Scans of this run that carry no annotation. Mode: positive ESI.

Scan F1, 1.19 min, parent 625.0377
strong (>30%): 622.0277
medium (5-30%): 623.0328 540.0071 477.9907
weak (<5%): 558.0152 541.0041 475.9944 455.9893 415.9743 413.9762 393.9711 331.9562

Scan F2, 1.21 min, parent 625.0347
strong (>30%): 622.0286
medium (5-30%): 623.0319 540.0058 477.9875
weak (<5%): 558.0163 541.0045 475.9939 455.9884 415.9709 413.9774 393.9708 351.9593

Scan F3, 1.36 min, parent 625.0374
strong (>30%): 622.0292
medium (5-30%): 623.0308 558.0169 540.0084 477.9899
weak (<5%): 541.0088 475.9949 455.9893 415.9728 413.9718 393.9714 351.9586 331.9523

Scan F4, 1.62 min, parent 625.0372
strong (>30%): 622.0255
medium (5-30%): 623.0277 540.0027
weak (<5%): 558.0125 541.0051 477.9875 475.9913 455.9852 415.9711 413.9740 393.9655

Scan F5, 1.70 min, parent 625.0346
strong (>30%): 622.0296
medium (5-30%): 623.0327 558.0172 540.0081 477.9893
weak (<5%): 541.0099 475.9904 455.9841 415.9759 413.9783 393.9693 331.9520 289.9408

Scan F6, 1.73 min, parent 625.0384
strong (>30%): 622.0295
medium (5-30%): 623.0330 540.0074 477.9892
weak (<5%): 558.0194 541.0070 475.9905 455.9943 413.9778 393.9704 351.9618

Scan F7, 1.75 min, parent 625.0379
strong (>30%): 622.0285
medium (5-30%): 623.0324 540.0051 477.9893
weak (<5%): 558.0160 541.0084 475.9931 455.9864 415.9710 413.9771 393.9707

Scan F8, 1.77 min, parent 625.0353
strong (>30%): 622.0270
medium (5-30%): 623.0306 540.0042
weak (<5%): 558.0194 541.0063 477.9901 475.9937 455.9923 415.9709 393.9660

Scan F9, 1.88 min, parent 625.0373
strong (>30%): 622.0286
medium (5-30%): 623.0338 558.0159 540.0076 477.9872
weak (<5%): 541.0070 475.9966 455.9850 393.9720

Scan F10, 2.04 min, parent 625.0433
strong (>30%): 622.0335
medium (5-30%): 623.0370 558.0195 540.0096 477.9940
weak (<5%): 541.0094 475.9960 457.9828 455.9910 415.9721 413.9802 393.9698 331.9549 289.9460

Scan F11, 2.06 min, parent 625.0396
strong (>30%): 622.0302
medium (5-30%): 623.0320 540.0059 477.9905
weak (<5%): 558.0152 541.0123 475.9958 455.9900 393.9731 331.9540

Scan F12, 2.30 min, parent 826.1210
strong (>30%): 622.0281 188.0706
medium (5-30%): 623.0304 206.1060 205.0977 189.0733
weak (<5%): 748.0005 188.0370 159.0969 146.0638 111.0905

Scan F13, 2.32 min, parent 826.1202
strong (>30%): 622.0294 188.0697
medium (5-30%): 623.0405 206.0981 205.0955 189.0736
weak (<5%): 624.0797 624.0372 622.8201 588.8489 132.9883 119.0612

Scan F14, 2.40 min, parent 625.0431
strong (>30%): 622.0296
medium (5-30%): 623.0331 540.0059 477.9921
weak (<5%): 558.0130 541.0041 475.9941 455.9915 415.9734 413.9707 393.9711

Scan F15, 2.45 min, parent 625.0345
strong (>30%): 622.0288
medium (5-30%): 623.0301 540.0049 477.9869
weak (<5%): 558.0151 541.0096 475.9919 455.9874 415.9697 393.9726

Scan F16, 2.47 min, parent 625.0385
strong (>30%): 622.0270
medium (5-30%): 623.0299 558.0141 540.0042 477.9890
weak (<5%): 541.0073 475.9955 455.9835 415.9728 393.9694

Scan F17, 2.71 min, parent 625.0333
strong (>30%): 622.0299
medium (5-30%): 623.0344 540.0075 477.9901
weak (<5%): 558.0173 541.0047 475.9969 455.9869 415.9746 413.9772 393.9691

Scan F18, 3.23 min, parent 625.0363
strong (>30%): 622.0284
medium (5-30%): 623.0320 540.0060 477.9906
weak (<5%): 558.0176 541.0138 475.9967 455.9854 415.9713 393.9700 351.9627

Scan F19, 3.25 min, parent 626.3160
strong (>30%): 624.0315 623.0324
medium (5-30%): 622.0308
weak (<5%): 622.9120 530.0412 477.9926 289.9376 199.0713 182.0894

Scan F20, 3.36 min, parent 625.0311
strong (>30%): 622.0283
medium (5-30%): 623.0331 558.0142 540.0071 477.9901 455.9865 393.9736
weak (<5%): 541.0069 475.9932 415.9712 413.9768 331.9550 289.9433

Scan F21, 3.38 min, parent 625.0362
strong (>30%): 622.0295
medium (5-30%): 623.0339 540.0063 477.9913 393.9693
weak (<5%): 558.0169 541.0126 475.9939 455.9901 415.9701 413.9751

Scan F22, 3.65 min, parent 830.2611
strong (>30%): 244.1342 187.0737 129.1022
medium (5-30%): 748.3436 718.3328 643.3160 639.3546 619.2943 514.2628 426.2586 344.1233 315.1908 313.1880 240.1360 230.1125 226.1190 219.0843 217.0807 216.1361 213.0892 211.1400 184.1084 183.1446 183.0784 130.1122 102.0567 86.0993 84.0794

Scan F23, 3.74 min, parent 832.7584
strong (>30%): 244.1279 226.1146 129.1026
medium (5-30%): 749.4138 636.3077 585.2451 543.2778 405.2185 355.1621 344.1241 327.1727 314.1935 313.1784 308.1623 274.0986 268.1336 242.1864 240.1339 217.0835 211.1437 208.1061 198.1243 187.0695 183.1458 159.0780 104.0579 86.0951 84.0812

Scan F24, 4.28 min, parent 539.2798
strong (>30%): 148.0036
medium (5-30%): 520.2659 502.2546 484.2384 413.2589 199.1482 163.1099 150.0000
weak (<5%): 519.2277 414.2737 311.0873 311.0551 136.0722 120.0804

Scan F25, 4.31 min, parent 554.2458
strong (>30%): 554.2433 536.2360
medium (5-30%): 538.2368 537.2314 519.2161 518.2195 500.2168 480.2749 462.2800 161.1300 126.0184
weak (<5%): 536.7751 520.2429 462.2415 372.0730 356.2181 337.2582 282.1897 163.0299 148.0078 133.1044

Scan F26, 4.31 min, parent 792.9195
strong (>30%): 498.2910 480.2771 462.2649
medium (5-30%): 538.2707 516.3011 482.2767 481.2749 464.2735 463.2708 450.2741 161.1023 127.0203 126.0208
weak (<5%): 775.9189 500.2136 483.1428 339.2605 217.0887

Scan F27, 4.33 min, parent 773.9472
strong (>30%): 480.2787
medium (5-30%): 516.3014 499.2894 498.2908 482.2792 481.2815 463.2695 462.2681 126.0214
weak (<5%): 517.3020 500.2898 464.2645 355.2643 337.2523

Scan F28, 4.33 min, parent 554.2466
strong (>30%): 554.2438 536.2313
medium (5-30%): 537.2366 518.2166 480.2782 337.2558 126.0214
weak (<5%): 548.5106 547.7329 538.2263 527.2676 500.2092 462.2555 393.1996 355.2638 338.2571 286.1288 217.1615 205.9883 201.1198 197.1358 191.1387 185.0996 174.1324 159.1220 156.0432 133.0702 110.0667

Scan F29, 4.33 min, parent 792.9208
strong (>30%): 481.2803 480.2765 462.2689
medium (5-30%): 538.2822 538.2262 498.2950 482.2873 464.2656 126.0194
weak (<5%): 539.2018 518.2199 516.3022 500.2936 499.2830 463.2238 355.2459 337.2585 319.2507 208.0652 191.1461 161.1401

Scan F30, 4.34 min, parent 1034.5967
strong (>30%): 481.2802 480.2770
medium (5-30%): 1031.5841 516.2952 499.2922 498.2874 482.2788 463.2698 462.2673
weak (<5%): 1032.6018 500.2884 337.2533 126.0222

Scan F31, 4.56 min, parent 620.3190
strong (>30%): 558.0213 540.0081 477.9878
medium (5-30%): 541.0065 475.9946 457.9771 455.9900 415.9750 413.9792 393.9709 353.9586 351.9622 331.9517 289.9477 125.9918
weak (<5%): 559.0223 542.0127 493.9987 416.9536 411.9756 391.9759 352.9443 329.9571 291.9376 290.9294 274.9307 269.9324 245.9395

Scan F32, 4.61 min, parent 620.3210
strong (>30%): 540.0048 477.9898
medium (5-30%): 558.0186 541.0101 478.9871 475.9975 457.9838 455.9865 415.9725 413.9791 393.9693 373.9670 351.9604 331.9513 290.9224 289.9391
weak (<5%): 539.9019 494.0027 411.9807 353.9556 352.9456 349.9602 311.9449 291.9443 269.9398 267.9375 247.9326 125.9911

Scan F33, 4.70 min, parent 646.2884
strong (>30%): 554.2509
medium (5-30%): 572.2424 558.2450 557.2374 556.2559 556.2159 555.2487 554.3198 554.1970 554.1550 462.2687 210.1296 135.0011

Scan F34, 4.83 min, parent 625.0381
strong (>30%): 622.0290
medium (5-30%): 623.0320 558.0153 540.0060 477.9921
weak (<5%): 475.9904 455.9839 415.9751 413.9762 393.9699

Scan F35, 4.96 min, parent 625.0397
strong (>30%): 622.0299
medium (5-30%): 623.0339 540.0048 477.9886
weak (<5%): 558.0184 541.0107 455.9865 415.9722 413.9765 393.9713

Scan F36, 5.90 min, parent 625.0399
strong (>30%): 622.0255
medium (5-30%): 623.0303 540.0043 477.9882
weak (<5%): 558.0098 540.9998 475.9888 455.9869 393.9693

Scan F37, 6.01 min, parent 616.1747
strong (>30%): 616.1705 557.1583
medium (5-30%): 614.1818 558.1786 555.1616
weak (<5%): 498.1766 437.1932 241.1154 180.1045 86.0914

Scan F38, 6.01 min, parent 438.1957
strong (>30%): 438.1919
medium (5-30%): 357.1731

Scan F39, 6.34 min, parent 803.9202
strong (>30%): 184.0732
medium (5-30%): 786.3987 619.3602 568.2383 557.2025 520.3564 385.2676 375.1688 265.1130 263.0973 261.0951 245.1131 238.1237 226.0700 199.0834 187.1058 187.0693 185.0739 177.0988 173.1276 120.0826 91.0589 86.0978
weak (<5%): 551.3347 544.3079 256.1310 200.1411 98.0221

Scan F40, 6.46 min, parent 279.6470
strong (>30%): 184.0717 104.1068
medium (5-30%): 273.0054 258.0391 241.1045 228.9767 216.9784 199.9602 198.9686 192.9533 190.9638 180.9577 172.9511 163.0108 162.9465 136.9996 136.9326 135.1106 124.9977 112.9907 86.0891 84.9602
weak (<5%): 258.1108 219.1414 218.9723 168.0223 158.0587 126.0098

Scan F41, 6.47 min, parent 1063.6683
strong (>30%): 1063.6709 545.3433 544.3434 520.3388
medium (5-30%): 1061.6771 546.3558 543.3202 542.3229 542.2297 521.3469 520.2512 502.3223 184.0712 104.1063 86.0936
weak (<5%): 1059.9928 1029.1185 712.4359 648.4407 623.4117 568.3281 558.2775 534.3613 522.3634 484.2556 245.1136 157.1388 120.0818

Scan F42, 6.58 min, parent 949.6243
strong (>30%): 496.3405 184.0734
medium (5-30%): 570.3481 497.3516 185.0837
weak (<5%): 870.9808 677.3657 671.2797 646.1652 630.2761 624.2537 518.3206 498.3486 498.2632 476.2751 459.2415 415.2364 380.1874 357.2277 341.2209 311.1668 242.1133 171.0668 137.0793 104.0523

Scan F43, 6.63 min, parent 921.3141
strong (>30%): 282.2787
medium (5-30%): 300.2866 283.2784
weak (<5%): 815.7833 622.0456 301.2926 252.2666 247.2395 240.8060 237.2127 211.1933 120.0891 86.0967

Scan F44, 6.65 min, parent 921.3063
strong (>30%): 282.2779
medium (5-30%): 622.0312 617.8937 301.2914 300.2895 283.2776 211.2023 184.0857
weak (<5%): 827.9308 793.1703 339.2396 288.0934 256.1319 231.0900 173.1063 104.0362

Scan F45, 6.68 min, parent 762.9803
strong (>30%): 518.3243 184.0712 104.1060
medium (5-30%): 760.5677 496.3446 478.3232 459.2434
weak (<5%): 762.9858 519.3214 510.3508 497.3536 213.1542 185.0786 173.0948 159.0899 105.1070 102.8684

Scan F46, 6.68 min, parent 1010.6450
strong (>30%): 518.3221 496.3397 104.1055
medium (5-30%): 1010.6442 519.3155 510.3652 510.3101 497.3463
weak (<5%): 521.3022 518.1797 498.3294 105.1077

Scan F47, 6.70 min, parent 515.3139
strong (>30%): 459.2476 104.1060
medium (5-30%): 479.3268 478.3280 478.2588 313.2711 240.0959 146.9808
weak (<5%): 515.3152 486.2683 485.7839 460.2474 449.1964 314.2713 254.9927 184.0683 86.0942

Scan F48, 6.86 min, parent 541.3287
strong (>30%): 485.2618 104.1051
medium (5-30%): 485.2122 340.2781 339.2907 313.1961 184.0719 146.9852 142.9307 137.0600 105.1102

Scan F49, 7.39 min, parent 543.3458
strong (>30%): 487.2794 104.1054
medium (5-30%): 506.3605 488.2779 341.2999 184.0726 146.9805 86.0929
weak (<5%): 334.9677 314.0644 216.9783 203.8114 105.1119

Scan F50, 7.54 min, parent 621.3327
strong (>30%): 540.0073
medium (5-30%): 602.0175 559.0156 558.0217 523.3556 477.9878 475.9910 457.9765 455.9900 415.9796 413.9762 393.9675 351.9552 349.9697 331.9564 329.9630 289.9459
weak (<5%): 541.0107 524.3629 478.9782 395.9658 394.9692 373.9696 287.9462 285.9492 261.1260 248.9801 125.9876

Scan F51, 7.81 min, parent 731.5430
strong (>30%): 377.2657 184.0727
medium (5-30%): 379.2731 378.2689
weak (<5%): 185.0746

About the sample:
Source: Mus musculus
MS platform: maXis
Study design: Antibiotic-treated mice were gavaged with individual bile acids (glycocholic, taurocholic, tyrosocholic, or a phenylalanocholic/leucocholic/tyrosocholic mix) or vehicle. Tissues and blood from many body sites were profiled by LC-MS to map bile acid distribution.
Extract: methanol-water (7:3)
Background: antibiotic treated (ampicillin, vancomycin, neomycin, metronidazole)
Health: healthy
Treatment: gavage of Taurocholic acid
Method: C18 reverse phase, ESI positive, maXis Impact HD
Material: esophagus
Title: Antibiotic Mice All Tissue
MassIVE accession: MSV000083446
